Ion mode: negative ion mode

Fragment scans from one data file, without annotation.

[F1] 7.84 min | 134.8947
134.895 100.0, 134.866 10.8, 135.042 5.5

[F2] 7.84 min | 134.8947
134.895 100.0, 134.866 11.7, 135.042 6.9

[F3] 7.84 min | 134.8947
134.895 100.0, 134.866 13.2, 135.042 7.1

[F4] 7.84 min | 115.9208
115.921 100.0, 99.926 3.9

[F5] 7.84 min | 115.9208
115.921 100.0, 99.926 4.7

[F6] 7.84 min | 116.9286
116.929 100.0, 73.030 7.0, 99.926 3.2

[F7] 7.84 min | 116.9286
116.929 100.0, 73.030 9.1

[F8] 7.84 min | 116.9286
116.929 100.0, 73.029 13.2

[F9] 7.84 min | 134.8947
134.895 100.0, 134.866 4.8, 135.042 3.1

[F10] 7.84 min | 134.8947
134.895 100.0, 134.868 3.8, 135.042 3.0

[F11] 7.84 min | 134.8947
134.895 100.0, 134.868 4.1, 135.042 3.1

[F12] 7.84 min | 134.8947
134.895 100.0, 134.868 4.7, 135.042 3.2

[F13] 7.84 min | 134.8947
134.895 100.0, 134.866 5.0, 135.042 3.1

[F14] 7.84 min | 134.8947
134.895 100.0, 134.866 5.3, 135.042 3.2

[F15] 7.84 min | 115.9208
115.921 100.0, 99.926 4.1

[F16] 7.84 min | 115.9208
115.921 100.0, 99.926 4.0

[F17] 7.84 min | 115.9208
115.921 100.0, 99.926 3.9

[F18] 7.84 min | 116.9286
116.929 100.0, 73.030 6.5, 99.926 3.0

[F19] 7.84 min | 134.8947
134.895 100.0, 132.900 5.6

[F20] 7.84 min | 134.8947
134.895 100.0, 134.868 3.2

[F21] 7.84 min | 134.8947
134.895 100.0, 134.868 2.9, 135.042 2.3

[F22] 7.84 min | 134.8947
134.895 100.0, 134.868 3.6, 135.042 2.4

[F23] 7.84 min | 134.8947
134.895 100.0, 134.868 3.2, 135.042 2.4

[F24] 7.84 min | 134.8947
134.895 100.0, 134.866 6.0, 135.042 3.5

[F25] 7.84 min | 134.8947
134.895 100.0, 134.866 6.1, 135.042 4.5

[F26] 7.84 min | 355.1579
355.158 100.0, 353.163 5.4

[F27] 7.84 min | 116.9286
116.929 100.0, 114.934 4.2

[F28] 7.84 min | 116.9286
116.929 100.0, 73.030 7.5

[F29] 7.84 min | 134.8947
134.895 100.0, 134.866 5.1, 135.042 2.6

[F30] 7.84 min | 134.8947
134.895 100.0, 134.868 4.3, 135.042 3.0

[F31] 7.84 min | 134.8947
134.895 100.0, 134.866 5.7, 135.042 3.6

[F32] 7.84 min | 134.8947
134.895 100.0, 134.867 6.8, 135.042 3.6

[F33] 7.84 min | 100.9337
100.934 100.0, 99.926 75.3, 100.926 40.6

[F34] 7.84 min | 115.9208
115.921 100.0, 99.926 3.9

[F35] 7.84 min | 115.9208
115.921 100.0, 99.926 4.3

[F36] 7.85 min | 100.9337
100.934 100.0, 99.926 9.9

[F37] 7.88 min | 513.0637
513.064 100.0

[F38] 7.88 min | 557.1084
485.069 100.0, 557.108 52.1, 486.070 27.2, 487.066 11.9

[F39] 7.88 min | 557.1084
89.043 100.0, 557.108 98.2, 367.028 16.2, 171.046 4.8, 61.902 4.7, 93.018 4.3, 96.993 4.1, 202.079 4.1, 155.015 4.0, 175.021 3.7, 387.034 3.5

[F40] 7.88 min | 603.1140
89.043 100.0, 202.079 30.5, 387.035 26.9

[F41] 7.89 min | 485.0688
387.034 100.0, 485.069 32.6, 367.028 16.1, 309.006 14.8, 202.079 9.5, 230.978 9.4, 240.999 9.4, 289.000 8.0, 248.989 7.2, 469.037 6.8, 327.017 6.4, 307.010 4.4, 96.993 3.7, 347.022 3.5

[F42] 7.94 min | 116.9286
116.929 100.0, 99.926 21.4, 73.029 9.9

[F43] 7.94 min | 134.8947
134.895 100.0, 99.926 4.0

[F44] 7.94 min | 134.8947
134.895 100.0, 99.926 4.9

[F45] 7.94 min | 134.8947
134.895 100.0, 132.900 3.8

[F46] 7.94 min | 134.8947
134.895 100.0, 134.868 3.0, 135.042 2.1

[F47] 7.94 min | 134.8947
134.895 100.0, 134.868 3.6, 135.042 1.7

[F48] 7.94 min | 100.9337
100.934 100.0, 99.926 74.3, 100.926 32.6

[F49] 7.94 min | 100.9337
100.934 100.0, 99.926 96.1, 100.926 49.1

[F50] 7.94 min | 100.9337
100.934 100.0, 99.926 95.5, 100.926 55.1

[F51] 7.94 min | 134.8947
134.895 100.0, 99.926 4.9
